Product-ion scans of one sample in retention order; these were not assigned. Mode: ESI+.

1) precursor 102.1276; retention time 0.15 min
BEGIN PEAKS
mz 60.046 | I 100
mz 60.082 | I 17
mz 102.125 | I 58
END PEAKS

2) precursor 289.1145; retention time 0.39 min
BEGIN PEAKS
mz 61.999 | I 4
mz 62.980 | I 1
mz 80.949 | I 1
mz 87.978 | I 3
mz 105.003 | I 35
mz 112.895 | I 8
mz 114.892 | I 7
mz 116.891 | I 1
mz 138.935 | I 2
mz 172.849 | I 1
mz 191.036 | I 1
mz 202.113 | I 1
mz 204.961 | I 1
mz 206.986 | I 3
mz 207.016 | I 5
mz 207.042 | I 1
mz 228.985 | I 1
mz 245.127 | I 2
mz 272.093 | I 2
mz 289.112 | I 100
END PEAKS

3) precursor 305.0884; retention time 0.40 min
BEGIN PEAKS
mz 80.949 | I 1
mz 82.947 | I 1
mz 96.921 | I 2
mz 112.896 | I 7
mz 114.891 | I 4
mz 120.977 | I 51
mz 138.938 | I 3
mz 140.934 | I 5
mz 140.942 | I 3
mz 172.848 | I 1
mz 186.996 | I 2
mz 207.011 | I 2
mz 213.243 | I 2
mz 218.095 | I 1
mz 222.906 | I 4
mz 222.934 | I 2
mz 222.945 | I 6
mz 222.989 | I 4
mz 223.058 | I 3
mz 223.095 | I 2
mz 223.138 | I 2
mz 244.951 | I 3
mz 245.003 | I 1
mz 246.951 | I 5
mz 261.097 | I 4
mz 262.093 | I 3
mz 305.087 | I 100
END PEAKS

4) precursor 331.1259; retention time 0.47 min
BEGIN PEAKS
mz 104.992 | I 95
mz 271.103 | I 100
mz 331.125 | I 67
END PEAKS

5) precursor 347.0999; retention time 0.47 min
BEGIN PEAKS
mz 120.965 | I 100
mz 287.077 | I 87
mz 347.099 | I 63
END PEAKS

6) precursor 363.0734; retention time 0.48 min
BEGIN PEAKS
mz 136.940 | I 100
mz 303.052 | I 29
mz 346.018 | I 4
mz 363.077 | I 29
END PEAKS

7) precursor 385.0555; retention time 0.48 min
BEGIN PEAKS
mz 120.965 | I 1
mz 136.940 | I 25
mz 158.917 | I 1
mz 266.102 | I 1
mz 287.071 | I 3
mz 287.098 | I 1
mz 301.141 | I 1
mz 301.150 | I 1
mz 303.052 | I 31
mz 303.119 | I 20
mz 317.115 | I 4
mz 324.001 | I 1
mz 325.034 | I 18
mz 325.110 | I 3
mz 326.155 | I 1
mz 341.133 | I 1
mz 367.299 | I 1
mz 385.054 | I 100
END PEAKS

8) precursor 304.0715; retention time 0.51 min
BEGIN PEAKS
mz 78.057 | I 1
mz 111.116 | I 1
mz 113.060 | I 2
mz 157.061 | I 3
mz 210.986 | I 1
mz 212.243 | I 1
mz 227.143 | I 1
mz 244.168 | I 18
mz 249.121 | I 1
mz 249.133 | I 1
mz 251.201 | I 1
mz 255.128 | I 1
mz 262.979 | I 1
mz 269.162 | I 1
mz 269.212 | I 1
mz 287.146 | I 1
mz 287.217 | I 1
mz 304.071 | I 100
END PEAKS

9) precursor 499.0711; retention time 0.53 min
BEGIN PEAKS
mz 112.895 | I 12
mz 273.141 | I 2
mz 425.138 | I 100
mz 499.067 | I 27
END PEAKS

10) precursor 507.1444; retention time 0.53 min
BEGIN PEAKS
mz 409.167 | I 5
mz 425.137 | I 100
mz 447.243 | I 4
mz 463.091 | I 2
mz 507.140 | I 11
END PEAKS

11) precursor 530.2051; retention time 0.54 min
BEGIN PEAKS
mz 114.892 | I 4
mz 303.059 | I 4
mz 303.129 | I 3
mz 304.070 | I 100
mz 304.139 | I 3
mz 454.173 | I 68
mz 456.172 | I 13
mz 470.236 | I 8
END PEAKS

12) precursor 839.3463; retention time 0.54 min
BEGIN PEAKS
mz 425.136 | I 65
mz 453.168 | I 100
mz 839.343 | I 12
END PEAKS

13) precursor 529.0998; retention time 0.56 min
BEGIN PEAKS
mz 114.892 | I 4
mz 303.051 | I 5
mz 303.133 | I 7
mz 415.209 | I 3
mz 416.214 | I 9
mz 453.169 | I 100
mz 455.172 | I 31
mz 469.235 | I 3
END PEAKS

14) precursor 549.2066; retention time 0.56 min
BEGIN PEAKS
mz 96.925 | I 25
mz 241.180 | I 5
mz 301.142 | I 14
mz 323.058 | I 31
mz 429.223 | I 4
mz 435.816 | I 2
mz 437.198 | I 100
mz 445.058 | I 5
mz 453.169 | I 55
mz 454.167 | I 3
mz 455.151 | I 5
mz 455.172 | I 7
mz 455.193 | I 5
mz 486.977 | I 4
mz 489.137 | I 7
mz 513.118 | I 4
mz 513.210 | I 3
mz 531.135 | I 4
END PEAKS

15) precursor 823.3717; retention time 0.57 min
BEGIN PEAKS
mz 409.164 | I 27
mz 437.195 | I 100
mz 823.373 | I 27
END PEAKS

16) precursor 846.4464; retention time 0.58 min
BEGIN PEAKS
mz 119.085 | I 15
mz 135.080 | I 6
mz 281.139 | I 15
mz 295.118 | I 5
mz 397.203 | I 5
mz 413.895 | I 2
mz 415.212 | I 100
mz 432.239 | I 62
mz 846.446 | I 21
END PEAKS

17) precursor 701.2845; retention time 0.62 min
BEGIN PEAKS
mz 415.219 | I 3
mz 416.205 | I 2
mz 437.194 | I 87
mz 453.169 | I 100
mz 454.171 | I 4
mz 455.163 | I 7
mz 581.244 | I 3
mz 641.245 | I 2
mz 701.284 | I 42
END PEAKS

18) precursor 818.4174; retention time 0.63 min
BEGIN PEAKS
mz 119.085 | I 9
mz 135.079 | I 2
mz 281.138 | I 6
mz 387.181 | I 28
mz 404.208 | I 18
mz 415.212 | I 100
mz 432.239 | I 54
mz 818.416 | I 29
END PEAKS

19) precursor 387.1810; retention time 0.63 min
BEGIN PEAKS
mz 93.069 | I 2
mz 103.054 | I 1
mz 105.070 | I 72
mz 119.047 | I 2
mz 121.064 | I 14
mz 129.053 | I 2
mz 133.064 | I 2
mz 147.066 | I 3
mz 175.015 | I 7
mz 267.123 | I 6
mz 275.071 | I 2
mz 281.103 | I 3
mz 331.131 | I 21
mz 369.167 | I 2
mz 387.185 | I 100
END PEAKS

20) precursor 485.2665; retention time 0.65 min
BEGIN PEAKS
mz 69.049 | I 3
mz 71.061 | I 30
mz 99.089 | I 2
mz 119.083 | I 2
mz 120.088 | I 1
mz 185.019 | I 3
mz 195.123 | I 4
mz 219.028 | I 1
mz 283.172 | I 4
mz 283.183 | I 2
mz 284.176 | I 2
mz 284.191 | I 1
mz 325.110 | I 4
mz 406.340 | I 2
mz 417.213 | I 2
mz 425.139 | I 3
mz 449.342 | I 3
mz 449.351 | I 1
mz 450.356 | I 6
mz 450.377 | I 4
mz 468.140 | I 2
mz 468.338 | I 2
mz 468.362 | I 3
mz 468.383 | I 1
mz 485.268 | I 100
END PEAKS

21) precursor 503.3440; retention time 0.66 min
BEGIN PEAKS
mz 88.076 | I 3
mz 88.113 | I 100
mz 89.116 | I 21
mz 119.086 | I 2
mz 373.252 | I 3
mz 415.214 | I 6
mz 416.214 | I 3
mz 501.728 | I 2
END PEAKS

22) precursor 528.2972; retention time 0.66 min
BEGIN PEAKS
mz 107.085 | I 2
mz 114.094 | I 4
mz 119.085 | I 36
mz 133.084 | I 3
mz 135.080 | I 14
mz 177.112 | I 3
mz 239.148 | I 3
mz 248.022 | I 3
mz 260.012 | I 3
mz 281.134 | I 6
mz 283.180 | I 3
mz 295.119 | I 2
mz 327.203 | I 15
mz 394.091 | I 2
mz 415.214 | I 100
mz 468.138 | I 10
mz 493.372 | I 6
mz 493.400 | I 2
mz 511.386 | I 7
mz 528.298 | I 47
END PEAKS

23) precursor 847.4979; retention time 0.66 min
BEGIN PEAKS
mz 119.085 | I 13
mz 120.089 | I 6
mz 135.080 | I 5
mz 281.139 | I 12
mz 282.142 | I 6
mz 295.118 | I 4
mz 397.203 | I 3
mz 398.205 | I 3
mz 415.212 | I 100
mz 416.216 | I 88
mz 432.238 | I 45
mz 433.243 | I 45
END PEAKS

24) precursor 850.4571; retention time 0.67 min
BEGIN PEAKS
mz 119.085 | I 15
mz 120.089 | I 8
mz 135.078 | I 3
mz 281.140 | I 3
mz 282.139 | I 5
mz 283.146 | I 3
mz 284.146 | I 4
mz 415.212 | I 35
mz 416.216 | I 77
mz 417.218 | I 100
mz 418.222 | I 73
mz 419.225 | I 26
mz 432.239 | I 17
mz 433.243 | I 43
mz 434.245 | I 59
mz 435.248 | I 38
mz 436.251 | I 21
mz 437.194 | I 32
mz 438.194 | I 7
mz 850.456 | I 96
END PEAKS

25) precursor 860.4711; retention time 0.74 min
BEGIN PEAKS
mz 119.085 | I 8
mz 133.100 | I 4
mz 281.141 | I 4
mz 295.151 | I 2
mz 415.211 | I 62
mz 429.228 | I 100
mz 432.240 | I 36
mz 445.251 | I 7
mz 446.254 | I 71
mz 473.264 | I 8
mz 474.269 | I 12
END PEAKS

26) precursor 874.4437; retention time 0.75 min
BEGIN PEAKS
mz 119.085 | I 9
mz 281.136 | I 3
mz 415.213 | I 48
mz 432.238 | I 22
mz 443.207 | I 65
mz 459.179 | I 11
mz 459.247 | I 4
mz 460.246 | I 100
END PEAKS

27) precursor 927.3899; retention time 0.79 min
BEGIN PEAKS
mz 453.162 | I 14
mz 513.182 | I 100
mz 867.369 | I 52
mz 927.388 | I 72
END PEAKS

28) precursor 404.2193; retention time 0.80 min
BEGIN PEAKS
mz 105.071 | I 2
mz 175.015 | I 16
mz 231.079 | I 4
mz 275.068 | I 6
mz 331.131 | I 63
mz 387.194 | I 100
mz 404.222 | I 11
END PEAKS

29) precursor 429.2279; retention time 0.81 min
BEGIN PEAKS
mz 59.064 | I 3
mz 83.052 | I 3
mz 85.027 | I 1
mz 91.052 | I 1
mz 105.073 | I 2
mz 107.084 | I 1
mz 117.070 | I 3
mz 119.085 | I 38
mz 129.053 | I 1
mz 131.083 | I 1
mz 133.065 | I 3
mz 133.101 | I 32
mz 135.083 | I 2
mz 149.092 | I 3
mz 257.056 | I 3
mz 281.139 | I 2
mz 295.154 | I 2
mz 313.118 | I 9
mz 369.182 | I 17
mz 411.182 | I 1
mz 411.311 | I 3
mz 429.232 | I 100
END PEAKS

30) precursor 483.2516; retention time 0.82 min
BEGIN PEAKS
mz 69.046 | I 27
mz 69.073 | I 1
mz 97.072 | I 1
mz 119.084 | I 10
mz 135.079 | I 4
mz 135.087 | I 3
mz 281.144 | I 3
mz 284.174 | I 1
mz 289.072 | I 2
mz 295.112 | I 1
mz 295.124 | I 1
mz 332.140 | I 1
mz 388.202 | I 1
mz 409.098 | I 1
mz 410.124 | I 1
mz 415.210 | I 21
mz 423.138 | I 3
mz 423.234 | I 7
mz 434.149 | I 2
mz 434.165 | I 4
mz 448.353 | I 4
mz 466.180 | I 6
mz 466.203 | I 4
mz 466.252 | I 2
mz 483.249 | I 100
END PEAKS

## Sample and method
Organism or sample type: Mus musculus
Material: plasma
Strain: C57BL/6
Time: 24 weeks of age
Treatment: high-fat diet plus streptozotocin, diet reversed to control
Dataset: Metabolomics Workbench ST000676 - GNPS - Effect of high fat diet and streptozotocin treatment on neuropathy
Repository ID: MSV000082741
